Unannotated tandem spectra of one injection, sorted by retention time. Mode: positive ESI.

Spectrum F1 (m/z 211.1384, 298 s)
77.0428:4 79.0553:2 81.0336:3 83.0515:3 91.0561:5 92.0610:2 93.0735:3 95.0522:12 96.0577:3 105.0364:100 105.0727:5 106.0400:4 107.0895:4 109.1031:3 119.0892:3 121.1028:3 131.0836:2 147.1187:3 149.0634:39 150.0663:3

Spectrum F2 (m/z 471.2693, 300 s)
97.0670:9 107.0880:15 109.1045:11 119.0869:9 121.1074:9 125.0995:25 133.1041:14 135.0834:8 135.1220:14 137.0977:10 139.0757:8 149.0985:8 151.1175:8 153.0939:9 153.1325:10 163.1136:17 165.0954:8 167.1098:10 181.1259:20 183.1060:7 189.1260:14 191.1112:10 209.1253:12 213.1205:7 215.0271:8 227.1365:22 233.0838:47 245.1463:8 247.0935:9 261.1163:100 262.1176:11 265.1478:8 285.1060:8 295.0894:8 469.2439:16 471.2635:14

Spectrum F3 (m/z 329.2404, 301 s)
79.0578:3 81.0730:4 83.0878:4 91.0571:3 93.0717:5 95.0880:9 97.1050:4 105.0360:24 105.0712:4 107.0886:5 109.0658:3 109.1035:11 111.0832:4 119.0900:6 121.0679:4 121.1052:4 125.0996:8 131.0876:3 133.1029:4 135.1196:5 139.1148:17 141.0960:3 145.1048:3 147.1216:4 149.0636:100 149.1020:4 151.1162:10 155.1115:8 157.1267:16 173.1216:9 175.1171:3 193.1290:5 195.1431:4 211.1375:5 275.2078:4 293.2199:11

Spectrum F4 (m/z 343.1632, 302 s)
91.0562:3 95.0522:4 95.0876:3 105.0365:100 106.0405:6 107.0870:5 111.0831:3 123.0465:2 125.0659:3 125.0969:5 131.0929:3 133.1045:4 135.1207:3 137.0992:4 139.0812:3 139.1136:3 143.1165:2 147.1202:3 149.0626:11 149.1005:7 151.0773:3 151.1170:2 153.0934:6 155.1120:5 161.0997:3 163.0798:77 163.1123:4 164.0837:10 171.1190:4 177.0977:3 179.1137:3 205.1281:3 223.1428:3 229.0845:3 247.0933:4 291.2018:4

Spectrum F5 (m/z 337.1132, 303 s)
95.0891:6 105.0365:8 109.0673:5 119.0884:4 123.0842:9 125.0986:8 131.0921:4 137.0638:5 143.0927:5 149.0615:7 151.0805:6 151.1159:6 153.0977:4 159.1176:5 161.0994:5 163.0566:5 181.0698:5 193.1248:6 197.0168:5 215.0310:10 335.1910:49 335.2267:15 337.1135:100

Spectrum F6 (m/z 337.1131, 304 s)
83.0501:7 93.0724:7 95.0880:5 105.0358:11 109.1037:6 119.0879:8 123.0831:9 125.0983:10 133.1053:6 135.0818:10 137.0610:7 145.1082:6 147.1178:6 149.0658:8 149.0978:6 151.0796:7 163.0574:13 193.1271:9 215.0292:10 247.0924:7 276.1985:9 335.1913:41 335.2250:36 337.1124:100

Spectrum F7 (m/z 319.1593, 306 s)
81.0726:4 105.0362:13 106.0372:7 125.0993:5 133.1040:6 135.1205:4 141.0954:7 147.1210:6 149.0646:11 150.0681:22 151.0719:13 157.1031:4 160.9967:4 163.0759:5 197.1225:16 207.1091:6 215.0262:15 229.0797:6 317.1723:5 319.1589:100

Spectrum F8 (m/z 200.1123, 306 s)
79.0567:4 80.0530:5 91.0553:6 106.0668:24 107.0758:10 108.0473:26 109.0550:100 185.0885:8 200.1110:36

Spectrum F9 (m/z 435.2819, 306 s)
93.0730:1 95.0892:1 97.1013:1 105.0370:1 105.0739:1 107.0899:1 109.1042:2 125.0994:2 135.0840:2 139.1130:1 153.0974:1 161.1008:1 163.0765:1 183.1160:1 189.1203:2 191.1097:1 195.1034:1 227.1325:3 229.1500:1 245.1452:3 249.1543:2 277.1424:1 319.1973:1 389.2326:1 417.2465:1 417.2758:1 432.2584:1 433.2323:7 433.2662:16 435.2822:100

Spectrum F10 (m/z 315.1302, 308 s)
81.0706:1 93.0717:1 95.0527:1 95.0879:1 105.0360:35 105.0727:1 106.0391:2 107.0865:1 109.1041:1 121.1047:1 141.1304:2 149.0635:100 150.0667:10 279.2011:2

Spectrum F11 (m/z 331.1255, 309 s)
95.0526:2 105.0358:23 106.0389:2 121.0313:52 121.1045:1 122.0348:5 137.1009:1 149.0633:100 150.0669:6 165.0585:48 166.0619:4

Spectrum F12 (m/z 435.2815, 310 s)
81.0720:2 93.0717:1 97.1053:1 105.0363:1 105.0725:1 107.0882:1 109.1038:3 121.0680:1 125.0995:5 133.1031:2 135.0811:1 137.0992:1 145.1022:2 151.1149:2 155.1069:2 171.1046:2 189.1117:3 191.1048:2 195.1077:2 215.0258:1 227.1322:7 229.1504:3 245.1432:3 249.1524:2 291.1626:2 319.1925:3 320.1999:2 333.2131:2 335.1930:4 345.2102:1 389.2346:1 399.2482:2 417.2703:2 432.2471:1 433.2679:26 435.2814:100

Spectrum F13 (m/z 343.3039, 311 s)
85.1034:2 95.0884:2 105.0360:18 105.0743:1 109.1031:3 149.0656:1 151.1185:1 163.0791:17 164.0828:2 183.1796:6 240.2384:100 241.2416:15 242.2473:2

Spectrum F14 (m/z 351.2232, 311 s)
93.0730:6 95.0903:6 105.0723:8 107.0883:12 109.1042:6 121.0686:9 121.1045:7 125.0653:5 133.1032:6 135.0854:8 147.1195:6 149.0640:13 149.0990:12 149.1376:8 151.0807:6 167.1101:13 227.0660:5 333.2187:8 349.2064:52 349.2467:13 351.2223:100

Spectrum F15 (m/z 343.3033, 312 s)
81.0717:1 95.0513:2 95.0879:3 105.0360:31 106.0406:2 107.0870:1 109.1048:3 123.1184:1 125.0985:1 135.0472:1 149.0636:2 163.0791:22 164.0797:1 183.1784:6 197.0177:1 215.0247:1 240.2383:100 241.2417:15 242.2457:1

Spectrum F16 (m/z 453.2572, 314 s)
97.1062:4 107.0894:6 109.0673:7 109.1036:5 119.0882:10 121.1037:6 125.0658:6 125.1025:8 135.0829:7 135.1211:5 149.0635:8 155.1088:5 163.1156:11 171.1060:6 181.1251:6 189.1253:8 193.1253:5 209.1189:24 215.0255:8 227.1324:22 228.1380:5 245.0799:6 245.1468:8 247.0915:5 251.1352:5 259.1748:5 265.1486:21 267.1277:11 335.1938:4 339.2088:4 393.2314:7 433.2678:5 439.2444:5 450.3005:10 451.2760:69 453.2565:100

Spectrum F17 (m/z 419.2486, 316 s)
97.1040:2 107.0872:3 125.0999:3 133.1038:3 135.0809:2 149.0636:4 149.1041:2 161.1352:1 180.9962:2 227.1345:4 229.1469:4 235.0948:2 417.2331:12 417.2682:9 419.2515:100

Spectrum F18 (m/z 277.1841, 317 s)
88.0783:5 91.0518:6 93.0725:5 95.0877:5 102.0945:8 105.0733:6 107.0894:14 109.1055:5 119.0878:5 135.1197:5 145.1047:6 147.0844:6 163.1156:7 215.0292:5 257.2724:15 274.2802:15 275.2845:65 277.1836:100

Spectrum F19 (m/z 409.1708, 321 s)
109.0650:2 111.0842:2 119.0892:2 125.1003:4 133.1030:2 135.0831:3 135.1184:3 147.0843:2 149.0275:3 151.1148:2 191.1155:2 209.1167:2 257.0537:2 259.0921:2 406.2405:3 407.2523:13 409.1701:100

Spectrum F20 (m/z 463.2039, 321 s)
93.0718:1 107.0904:1 109.1033:2 121.1051:2 125.0984:3 127.0798:1 133.1052:1 135.1198:2 143.1095:1 145.1045:1 147.1209:1 149.0631:3 151.1606:1 153.0959:1 163.0821:1 165.0879:1 203.1504:1 227.1336:3 233.0853:4 241.1456:1 245.1460:2 251.1338:2 253.1440:1 261.1124:1 313.1444:1 347.0580:1 347.1164:18 348.1241:3 349.1774:1 417.2787:1 443.2721:1 460.2563:1 461.2024:2 461.2582:7 461.2962:6 463.2040:100

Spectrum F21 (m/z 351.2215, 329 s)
81.0702:4 83.0891:5 95.0503:7 95.0885:7 107.0878:4 109.1042:11 121.1022:5 131.0870:4 133.1041:4 139.0781:6 139.1195:5 147.0855:4 149.0993:9 151.1158:5 165.0899:4 171.1195:4 291.1964:15 293.2100:4 335.1960:6 349.1575:6 349.2008:28 349.2374:7 351.2221:100

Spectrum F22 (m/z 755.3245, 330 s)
131.0887:1 143.0857:1 169.1047:1 195.1204:5 196.1252:1 211.1566:1 235.1553:1 253.1643:7 254.1655:3 313.1880:7 314.1888:2 367.1795:1 369.1977:1 373.2122:1 385.2003:1 389.2272:1 391.2214:1 395.1932:2 409.1685:1 409.2648:1 441.2032:1 455.2187:2 456.2170:1 515.2352:6 516.2350:2 575.2532:8 576.2603:3 635.2814:19 636.2773:6 637.2834:2 695.2999:43 696.3069:15 697.3071:4 753.3987:2 753.4565:2 755.3231:100

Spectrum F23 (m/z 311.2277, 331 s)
81.0723:10 91.0546:9 93.0731:4 95.0503:7 95.0875:6 97.0659:3 105.0354:52 105.0715:10 107.0872:4 109.1033:9 111.0828:5 119.0507:7 119.0889:5 121.0669:4 121.1045:5 131.0874:7 135.0837:4 135.1191:4 137.0969:5 143.0874:3 145.1047:6 147.1205:5 149.0630:100 149.0996:8 151.1147:6 155.1077:3 159.1210:6 165.1315:3 167.0741:3 177.1289:5 215.0256:4 247.0934:4 247.2122:4 275.2052:5 293.2177:4 309.2098:3

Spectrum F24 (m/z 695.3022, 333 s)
121.1047:6 129.0743:5 133.1056:5 191.1104:5 213.1152:5 227.1338:6 249.1489:5 253.1627:12 263.0835:5 335.1939:5 335.2369:5 337.1079:17 351.1873:6 351.2205:14 353.2034:8 365.1407:12 379.2124:9 379.2529:7 381.1412:6 381.2005:6 381.2273:10 383.1776:9 383.2165:14 385.2103:9 401.1907:7 401.2466:5 409.1711:20 515.2295:7 575.2527:23 576.2702:5 635.2802:45 636.2865:17 692.3677:6 692.4030:9 693.4021:19 695.3036:100

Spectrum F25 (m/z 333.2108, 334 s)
79.0556:1 91.0559:1 93.0723:1 95.0862:1 97.0667:2 105.0357:29 105.0719:2 106.0393:2 107.0888:3 125.0991:2 131.0872:2 133.1059:4 145.1020:2 149.0628:100 149.1016:1 149.1344:2 150.0655:9 151.1149:3 152.1170:1 179.0078:2 197.0147:1 215.0276:5 217.1241:1 218.1270:2 227.0634:2 245.0714:2 275.1727:2 331.1948:2 333.2107:7

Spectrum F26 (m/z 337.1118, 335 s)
97.0660:3 99.0466:6 105.0352:14 107.0857:4 109.0682:4 109.1041:6 119.0880:5 147.1176:3 149.0630:6 149.0997:4 157.1063:3 163.0795:11 173.0595:3 177.1324:5 195.1439:3 197.0162:4 215.0291:10 231.0595:4 245.0755:8 247.0869:6 263.0863:10 335.1901:11 335.2289:24 337.1119:100

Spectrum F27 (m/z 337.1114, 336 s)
91.0572:5 105.0353:10 105.0704:4 109.0672:4 109.1050:6 119.0522:4 133.1065:7 149.0633:5 149.0995:5 163.0775:6 197.0164:5 203.0624:5 205.1281:4 215.0253:5 317.2131:4 335.1873:10 335.2236:19 337.1107:100

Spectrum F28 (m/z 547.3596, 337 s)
83.0875:7 97.1045:21 107.0879:12 109.1033:7 125.0987:70 126.0986:6 143.1102:16 153.0945:10 171.1043:25 183.1094:7 189.1171:52 193.1255:6 199.1360:8 217.1477:29 227.1312:38 229.1508:10 233.0812:22 245.1434:27 246.1475:11 261.1159:10 277.1854:6 293.2207:7 307.0975:7 337.1110:100 338.1151:30 341.2449:6 359.2508:25 369.2349:27 371.2499:6 387.2452:57 388.2529:16 433.2982:13 511.3346:9 529.3438:20 530.3524:7 545.3551:83

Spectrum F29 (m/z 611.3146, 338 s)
83.0877:1 97.1039:1 125.0981:2 133.0866:1 135.0837:1 153.0911:1 157.0876:1 171.1051:1 189.1167:3 197.0838:2 211.0982:6 212.1021:1 213.1157:2 227.1329:3 228.1380:1 229.1370:1 251.1356:1 267.1579:1 337.1117:1 365.1450:1 399.0830:1 401.2249:1 402.2339:1 415.2385:1 423.1388:1 423.2079:20 424.2101:4 425.2065:1 437.2245:8 438.2257:2 441.2080:1 451.2398:1 455.2261:1 608.3946:1 609.3395:3 611.3157:100

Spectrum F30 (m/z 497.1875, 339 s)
81.0709:1 107.0880:1 109.1015:1 121.0692:1 125.0988:2 127.1151:1 133.1016:1 139.0774:1 143.1097:1 149.0653:1 149.1378:2 151.1129:1 155.1109:1 157.0862:1 157.1025:1 163.0802:1 163.1160:1 167.1108:1 183.1054:1 189.1279:1 205.1268:1 209.1575:1 217.1196:1 233.0830:20 234.0879:4 261.1166:4 283.1830:1 291.2003:1 305.1096:2 375.1523:1 381.1017:19 382.1042:5 494.3183:2 495.2700:2 495.2965:3 497.1881:100

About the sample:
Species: Homo sapiens
Instrument: maXis
Study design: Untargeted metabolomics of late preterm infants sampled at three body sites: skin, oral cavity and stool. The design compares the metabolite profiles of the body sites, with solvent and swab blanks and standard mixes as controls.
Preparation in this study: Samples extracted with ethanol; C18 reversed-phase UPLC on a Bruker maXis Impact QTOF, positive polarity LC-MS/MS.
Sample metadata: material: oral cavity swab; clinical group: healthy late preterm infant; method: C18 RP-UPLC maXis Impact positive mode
